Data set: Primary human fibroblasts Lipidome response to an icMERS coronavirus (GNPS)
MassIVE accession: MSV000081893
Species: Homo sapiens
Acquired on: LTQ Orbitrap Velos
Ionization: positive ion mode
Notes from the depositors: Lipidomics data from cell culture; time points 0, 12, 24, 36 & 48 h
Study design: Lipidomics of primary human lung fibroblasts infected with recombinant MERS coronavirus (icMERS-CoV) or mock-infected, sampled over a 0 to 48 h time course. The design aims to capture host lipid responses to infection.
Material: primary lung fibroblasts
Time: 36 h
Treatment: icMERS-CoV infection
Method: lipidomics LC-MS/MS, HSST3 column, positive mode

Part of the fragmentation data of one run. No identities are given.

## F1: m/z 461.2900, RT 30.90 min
452.8975 100
443.3378 49
444.3752 15
403.3431 11
401.2522 9
425.4838 8
442.5135 8
387.2426 5
398.4036 4
321.3265 4
430.9117 4
289.2130 4
359.1511 3
415.4321 3
307.3546 3
433.0476 3
123.1029 3
333.3967 3
253.0420 3
255.1691 3
405.3336 3
345.4115 3
303.1353 3
375.9184 3
419.2699 3
399.1044 3
284.8628 2
342.3385 2

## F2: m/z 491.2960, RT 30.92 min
473.4630 100
474.4917 33
431.3802 31
403.3727 31
455.4153 30
433.2736 25
482.7784 12
447.4038 12
371.1282 10
406.3487 9
391.2284 9
445.5203 9
472.8129 8
449.4603 8
401.9828 8
463.3872 8
427.5239 7
428.2853 7
430.7514 7
357.2142 7
389.3858 7
456.4634 6
446.4929 6
321.1861 6
183.1579 5
407.2464 5
432.3448 5
470.1196 5

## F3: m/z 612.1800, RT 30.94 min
357.0668 100
355.0692 58
356.0693 39
221.0836 27
285.0088 23
287.0061 21
149.0446 20
299.0609 20
239.0942 20
301.0579 16
417.0337 14
402.9810 12
286.0097 10
281.0504 10
223.0801 10
420.9927 9
241.0912 8
283.0484 7
300.0614 7
222.0847 7
167.0549 6
240.0952 6
346.9730 5
151.0416 4
416.0376 4
401.9836 4
282.0508 4
491.0510 4

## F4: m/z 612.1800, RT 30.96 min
357.1051 100
355.1279 61
356.1199 35
595.4185 16
579.2325 10
373.1519 6
594.5610 6
283.0784 5
281.0269 5
358.0819 4
221.1357 4
593.5727 3
371.2659 2
223.1997 2
554.6292 2

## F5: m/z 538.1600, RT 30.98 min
521.2601 100
505.1938 35
520.6207 11
283.0578 10
281.0386 8
282.0547 5
519.7295 4
504.3162 2

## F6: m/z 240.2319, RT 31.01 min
181.1719 100
100.1076 25
223.1570 21
222.2144 19
180.1548 10
182.0520 6
206.2608 5
197.0706 3
111.0692 2
72.0641 2
212.1338 2
194.1609 2
142.1058 2
114.1441 2

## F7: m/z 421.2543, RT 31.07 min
403.4466 100
404.3609 23
361.3120 15
363.2565 13
385.4342 12
155.0951 12
333.2822 10
323.3567 10
321.2943 9
347.3273 9
386.2647 7
239.2758 6
375.4485 6
364.1952 6
267.2209 5
223.1147 5
302.9493 5
231.1926 5
336.0438 4
217.0971 4
220.0875 4
263.2292 4
121.0952 4
379.2862 4
324.2955 4
402.3902 4
378.0545 4
362.2011 4

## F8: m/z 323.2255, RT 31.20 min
305.2847 100
263.2373 20
287.2901 17
265.2248 13
237.2901 13
277.2651 11
281.2502 8
179.0087 8
223.2056 7
306.1562 7
238.1847 7
224.2449 6
209.1212 6
183.1179 5
267.1252 5
235.1654 5
161.1861 4
295.3384 4
169.1169 4
225.2621 4
137.1772 4
191.1861 4
279.0840 4
262.0726 3
157.1199 3
219.2464 3
211.1402 3
127.1143 3

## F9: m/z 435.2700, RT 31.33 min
98.9840 100
210.9495 13
212.9453 4
123.1163 4
208.9521 3
109.1004 2
426.4299 2

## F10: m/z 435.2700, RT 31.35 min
417.3995 100
322.9118 80
321.0112 29
418.2649 21
377.3182 18
324.9707 16
211.0559 12
399.4417 11
322.0810 7
391.2973 7
323.8853 6
208.8016 6
379.3344 6
375.3646 6
335.2433 6
361.2029 6
347.2768 5
279.2795 5
403.2853 4
199.1404 4
305.1722 4
363.4372 4
284.7744 4
319.1583 4
393.4646 4
343.1906 3
371.9744 3
239.1843 3

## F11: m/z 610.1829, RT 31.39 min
355.0687 100
285.0088 27
221.0835 24
299.0609 21
239.0940 16
149.0444 15
281.0504 12
400.9834 11
415.0352 9
418.9938 7
167.0548 5
344.9755 5
266.9982 3
225.0424 2
489.0545 2

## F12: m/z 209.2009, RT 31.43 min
191.1762 100
167.1886 32
149.0876 27
139.1371 8
173.1429 7
181.2039 7
177.2031 7
100.1207 7
123.1385 6
153.1719 6
123.9408 6
111.0662 3
103.0900 3
135.1190 3
124.8579 3
98.9772 3
137.1562 2

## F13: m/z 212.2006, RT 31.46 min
152.1994 100
195.2225 87
72.0602 83
141.1574 76
154.1947 50
123.1575 47
166.1929 27
170.1158 25
169.1795 23
143.8964 19
184.2328 16
142.0944 13
178.1556 9
138.0726 9
122.1447 7
124.1388 7
176.1788 6
139.1853 5
172.1273 2

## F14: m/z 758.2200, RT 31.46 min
184.0727 100
299.0607 52
359.0272 33
415.0352 31
281.0502 28
355.0684 27
149.0443 21
221.0833 17
429.0876 17
341.0167 15
225.0421 13
239.0941 12
167.0548 8
503.1079 7
344.9755 5
285.0082 4
295.1030 3
475.0025 3
207.9982 2

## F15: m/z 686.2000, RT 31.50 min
361.0248 100
359.0270 92
357.0663 62
355.0685 52
149.0442 51
360.0279 49
343.0146 47
431.0858 45
341.0164 44
225.0418 39
239.0938 38
221.0833 38
356.0678 34
429.0872 33
342.0174 25
285.0087 25
299.0613 23
227.0381 15
402.9835 13
167.0561 13
281.0487 13
223.0779 13
287.0055 13
430.0899 13
222.0839 12
301.0561 11
420.9913 11
241.0929 9

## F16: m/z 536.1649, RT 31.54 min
299.0609 100
281.0504 56
149.0444 48
415.0353 44
344.9753 21
359.0276 16
167.0549 15
221.0835 10
223.0629 10
341.0168 8
239.0939 7
326.9646 4
225.0422 3
503.1053 3
355.0687 2

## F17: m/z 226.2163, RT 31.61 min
167.1227 100
166.0845 68
208.1646 42
86.1080 26
141.0694 26
150.1314 21
209.1743 18
100.1320 14
180.2291 9
193.2108 4
168.1125 4
210.0459 4
155.1742 4
190.2035 4
126.1521 3
164.1969 3
152.1983 2
143.1740 2
182.1857 2

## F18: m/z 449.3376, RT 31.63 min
431.3781 100
389.3440 37
433.2138 24
432.2910 21
391.2720 15
393.3277 9
404.6984 7
403.4223 6
387.3787 6
375.2632 6
405.3360 6
363.4232 5
333.2545 5
390.4019 5
329.2869 5
407.4546 5
300.0707 5
377.2706 4
343.3452 4
349.3059 4
396.0811 4
239.1768 4
361.3567 4
289.2050 3
167.0974 3
347.1147 3
351.3279 3
374.2178 3

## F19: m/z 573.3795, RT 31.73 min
555.4815 100
556.4287 53
488.1255 34
564.6022 34
515.3876 30
529.4060 29
371.3392 24
513.3132 24
554.5898 22
311.2717 22
473.2902 20
485.4156 15
471.4026 15
527.8770 15
538.1988 15
325.2930 15
510.2885 15
475.3237 15
453.4539 14
497.4151 14
415.4320 14
479.5817 13
441.3375 13
399.2820 12
429.7676 12
552.0183 11
499.5834 10
489.0689 10

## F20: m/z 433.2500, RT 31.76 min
98.9840 100
210.9494 30
208.9523 22
320.9172 5
322.9160 4
433.2560 4
212.9470 3

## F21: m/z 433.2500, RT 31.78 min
322.9356 100
320.9100 99
415.3521 43
416.2791 24
210.9605 15
321.8902 11
318.9923 11
345.1685 10
347.9814 9
208.9424 7
377.1878 7
397.2503 5
375.2813 5
389.2832 5
373.2172 5
141.0546 5
324.0299 5
289.1780 4
275.1280 4
193.2138 3
327.0166 3
398.3033 3
313.2624 3
99.0624 2
391.3155 2
329.3058 2
303.2346 2
357.2519 2

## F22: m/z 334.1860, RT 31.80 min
317.1846 100
316.2929 56
167.1606 43
169.0775 30
299.0822 28
101.1170 25
115.1354 25
149.1190 19
204.1824 18
113.1149 15
111.1206 15
171.1114 14
317.9280 14
109.0544 13
141.0042 12
215.2367 12
99.0989 11
95.0662 11
267.1967 10
306.3008 10
289.1666 8
123.1366 7
207.1447 6
155.1671 6
166.1522 6
278.2510 6
165.1279 6
325.6517 5

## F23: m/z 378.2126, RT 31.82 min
360.1886 100
361.2661 45
343.2650 26
318.0109 19
248.2236 15
320.2331 12
290.2164 11
202.1494 11
251.3108 10
113.0628 9
369.2956 9
293.3159 9
115.0865 9
159.0371 8
259.0547 7
111.1417 7
314.9178 7
195.1524 6
332.3805 6
252.2738 5
160.1224 5
318.9290 5
291.1417 5
216.1782 5
144.8116 5
342.3752 5
157.1627 5
337.1581 5

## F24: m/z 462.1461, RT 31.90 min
445.2119 100
443.4204 6
453.3738 5
427.3987 4
454.1060 3
446.1456 3
319.3309 2
403.2748 2

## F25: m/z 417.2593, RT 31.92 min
399.4539 100
400.3352 32
329.3453 18
357.2966 16
398.7844 16
373.2120 14
381.4333 13
286.2900 12
382.4093 12
401.3442 11
295.2326 10
361.2817 10
312.3857 9
359.1701 9
371.4259 9
283.3029 8
132.1478 8
297.3678 8
287.2271 8
355.3118 8
409.0158 8
269.2101 8
385.2886 7
343.2962 7
375.4607 7
267.1856 6
313.1293 6
332.1051 6

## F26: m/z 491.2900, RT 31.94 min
473.3742 100
433.4311 32
474.3807 30
431.4134 21
455.3917 17
483.0736 13
435.4267 10
402.8445 9
417.2641 9
456.4221 8
389.4192 8
391.2365 7
371.0533 7
428.1510 7
271.1468 6
434.2936 6
240.9626 5
285.1419 5
347.1951 5
321.3539 5
307.0895 5
407.2283 5
475.1455 4
170.0733 4
406.3903 4
447.4217 4
446.2538 4
341.0677 4

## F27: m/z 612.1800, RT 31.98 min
357.0661 100
355.0684 64
356.0689 37
285.0086 25
221.0834 25
149.0443 24
239.0937 19
287.0053 19
299.0604 17
301.0574 15
417.0334 14
402.9815 13
223.0801 10
281.0506 10
286.0088 10
420.9914 9
283.0472 9
167.0551 8
300.0606 8
222.0838 7
241.0905 6
282.0499 5
346.9727 5
151.0415 4
240.0953 4
150.0429 3
344.9729 3
415.0351 3

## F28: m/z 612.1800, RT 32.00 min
357.1149 100
355.1221 56
356.1386 41
595.4048 12
579.3466 8
594.5685 7
373.2122 7
283.1598 5
281.1530 5
371.2087 5
221.1768 5
593.6050 3
357.8963 3
417.2000 2
222.1713 2

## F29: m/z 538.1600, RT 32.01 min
301.0578 100
417.0334 81
299.0608 80
149.0443 79
283.0474 58
281.0502 49
300.0612 37
346.9729 28
167.0548 23
282.0506 23
151.0411 21
361.0244 21
416.0355 12
415.0346 11
221.0836 11
223.0649 10
344.9749 10
343.0148 10
359.0262 9
478.8632 9
150.0432 8
419.8510 8
345.9758 7
328.9620 7
360.0272 6
169.0511 6
225.0559 6
505.1040 6

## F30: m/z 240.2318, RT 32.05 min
181.2048 100
100.0948 32
223.2831 20
164.1917 15
168.1455 9
140.9602 9
152.1720 6
180.1809 6
198.2430 5
207.2545 3
155.1789 2
183.1596 2

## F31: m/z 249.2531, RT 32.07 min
132.1336 100
118.1220 26
231.2092 12

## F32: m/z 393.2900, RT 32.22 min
281.2398 100
150.0007 85
375.4396 79
148.9722 68
280.1647 67
150.9762 39
112.9987 27
279.2729 20
263.1033 19
262.2518 18
114.1117 16
333.2511 14
376.3378 14
167.0231 13
357.3198 12
167.9433 11
169.0385 9
154.9836 9
351.3188 8
335.4061 8
347.2481 6
305.2834 6
260.9803 6
239.2865 5
374.7397 4
349.2757 4
179.0680 4
115.1231 4

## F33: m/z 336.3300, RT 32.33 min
319.2888 100
301.3089 50
318.3109 16
182.1761 7
252.2080 7
266.3283 6
240.2314 6
319.9804 5
238.2420 4
198.1971 3
226.2749 3
170.1246 3
167.0453 3
278.2310 2
239.2701 2
196.2439 2

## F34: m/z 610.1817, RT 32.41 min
355.0688 100
285.0089 27
221.0836 25
299.0609 20
239.0941 16
149.0444 16
281.0506 12
400.9837 11
415.0352 9
418.9939 7
167.0550 5
344.9760 5
266.9980 3
225.0420 2
489.0534 2

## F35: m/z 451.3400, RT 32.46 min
433.3787 100
451.3446 44
392.3892 24
391.2704 23
434.2795 22
405.3734 13
321.2171 8
367.0218 8
351.2866 7
337.3115 7
363.3072 6
415.4075 6
389.2765 6
377.2551 6
410.1590 6
407.4311 5
393.3030 5
394.3552 5
293.1451 5
416.3398 4
373.1997 4
419.1393 4
442.7446 4
347.2636 4
325.1285 4
295.2937 4
279.9099 4
195.1988 3

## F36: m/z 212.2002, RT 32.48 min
152.0966 100
153.1713 94
154.1550 34
123.1301 26
166.1679 26
170.1600 13
156.0565 12
126.1454 10
135.9394 10
155.1997 9
122.0944 8
168.1089 8
115.0401 8
142.0389 8
138.0924 7
128.0904 6
189.9174 4
99.0749 4
177.0957 3
92.0606 3
127.0891 3
119.0878 3
70.0197 2
129.0313 2
176.1285 2
146.9187 2

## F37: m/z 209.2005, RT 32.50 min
191.0788 100
149.0008 54
167.0262 27
163.1441 14
182.2071 12
153.0471 9
139.1411 7
151.1259 6
149.8825 4
100.1225 3
109.1443 3
152.1382 2
173.1782 2

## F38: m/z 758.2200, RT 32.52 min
184.0727 100
299.0608 41
359.0273 30
415.0352 23
355.0685 23
281.0504 22
149.0444 22
221.0834 15
341.0166 15
429.0872 12
225.0419 11
239.0939 10
167.0549 7
344.9765 5
503.1062 5
285.0085 3
475.0010 3

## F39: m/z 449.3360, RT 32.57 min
431.3621 100
433.2734 37
389.3986 22
432.3644 14
387.0290 12
335.4144 12
349.2837 11
361.3647 10
413.4738 9
391.2279 8
207.2307 8
403.4332 8
323.1833 7
92.0219 6
421.4251 6
373.4185 6
357.4423 6
392.4542 5
329.1161 5
415.1557 5
408.0256 4
337.3458 4
363.4410 4
291.1883 4
407.3738 4
417.4424 4
405.1228 4
372.3275 4

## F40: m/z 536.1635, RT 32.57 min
299.0610 100
281.0504 58
149.0444 50
415.0354 46
344.9753 20
359.0276 16
167.0550 15
221.0835 10
223.0629 10
341.0168 8
239.0941 7
326.9645 5
225.0423 4
355.0689 3
503.1052 3
147.0651 2

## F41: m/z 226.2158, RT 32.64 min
167.1920 100
166.0823 46
208.1263 26
150.1353 21
141.0946 17
209.2358 14
168.1330 8
180.2109 4
198.0977 4
193.1698 3
140.1512 3
138.1561 3
136.1285 3
123.0805 3
127.1432 2
169.1637 2

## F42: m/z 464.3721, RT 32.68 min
447.1695 100
446.2852 35
405.3064 8
429.3817 6
404.3940 5
420.7477 5
391.3378 5
406.3335 4
171.1569 4
377.2577 4
402.4197 3
419.3445 3
349.1341 3
238.1617 3
301.1688 3
367.3662 3
386.3288 3
390.3524 2
363.3111 2
401.3399 2
374.3798 2
276.2818 2
359.4098 2
234.2771 2
279.1831 2

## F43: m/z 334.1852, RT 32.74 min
316.2216 100
317.1661 82
299.1554 45
168.9836 38
249.1054 28
115.0531 27
274.2234 23
101.0828 22
171.0008 20
97.0671 19
275.1012 17
271.1455 17
157.0939 16
189.1436 16
112.9282 14
149.1387 12
292.1866 12
257.1593 12
141.1685 11
155.0373 11
111.1347 11
227.0417 11
99.0345 10
131.0656 9
204.0268 9
167.0766 8
187.0715 8
143.0527 7

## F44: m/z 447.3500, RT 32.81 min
431.1359 100
429.4636 25
141.1123 22
289.2424 21
307.1551 12
430.3340 12
411.3896 9
389.2940 8
387.1319 7
99.1155 5
335.3385 5
359.1947 4
85.0970 4
343.1023 3
439.0513 3
251.1983 3
149.0790 3
166.8747 3
403.4836 3
412.2522 3
373.3057 2
385.2573 2
324.3541 2

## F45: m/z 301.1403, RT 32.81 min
301.1404 100
240.2310 13
109.1005 3
241.0881 2
277.7532 2

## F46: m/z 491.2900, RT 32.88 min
473.3748 100
474.4030 26
431.3998 23
483.4554 20
403.2341 18
433.3914 14
482.8091 14
456.4616 8
434.4543 8
455.3895 7
371.2161 6
435.3151 6
447.2025 6
399.3640 5
361.2837 5
407.1630 5
397.3456 5
389.2814 5
428.1780 5
417.3252 5
445.3213 5
387.3560 5
385.0773 4
391.2538 4
164.9993 4
323.2698 4
459.3712 4
269.2076 4

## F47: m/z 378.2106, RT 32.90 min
360.3977 100
361.1970 48
99.1113 33
315.3382 20
142.1198 20
248.2425 17
293.1108 16
243.2523 16
343.3440 15
296.7650 14
155.9128 14
333.1151 14
342.7346 13
318.3560 13
304.2700 12
189.1392 11
137.1624 11
165.1593 10
322.3429 10
115.1131 9
95.1261 9
359.7965 9
335.2597 8
350.3040 8
334.3046 8
169.1154 7
170.2031 7
157.1900 7

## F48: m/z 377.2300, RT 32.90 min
109.1008 100
137.1319 74
123.0803 73
215.1768 60
106.8947 55
123.1154 54
151.1460 53
367.9012 50
338.2482 44
206.9000 44

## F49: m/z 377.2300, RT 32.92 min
359.3751 100
360.2184 28
317.2491 20
333.2788 15
195.1317 12
318.1360 10
341.3733 9
300.1663 9
217.2421 9
257.1740 8
273.1694 8
278.9812 8
335.3764 8
229.2295 8
299.2832 8
319.2913 8
221.1210 7
233.1699 7
345.2747 7
293.0871 7
177.0878 7
305.2403 7
251.1618 7
239.1035 7
315.2992 7
331.1672 6
292.2082 6
296.1703 6

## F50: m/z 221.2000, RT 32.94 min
203.1240 100
165.2024 27
193.0898 25
179.1496 24
161.0851 23
163.1296 21
185.0750 17
204.2134 15
175.2189 8
177.0898 8
178.1731 7
159.1657 7
162.0942 6
125.1142 5
150.0883 5
146.9952 4
206.1753 4
153.1099 4
107.0381 4
190.9098 4
193.7809 4
85.0462 3

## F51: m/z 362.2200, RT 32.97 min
345.1562 100
344.2966 55
302.1807 15
157.1181 13
101.1049 12
299.2756 12
260.2309 10
343.4144 9
332.2530 9
327.2125 9
265.2890 9
115.0578 9
285.1058 9
111.1242 8
99.0518 8
287.2437 8
277.0488 8
227.1005 8
241.1317 7
236.2361 7
346.3525 6
318.1940 6
113.0603 6
257.2651 6
292.2091 6
153.0685 5
324.1464 5
301.2675 5
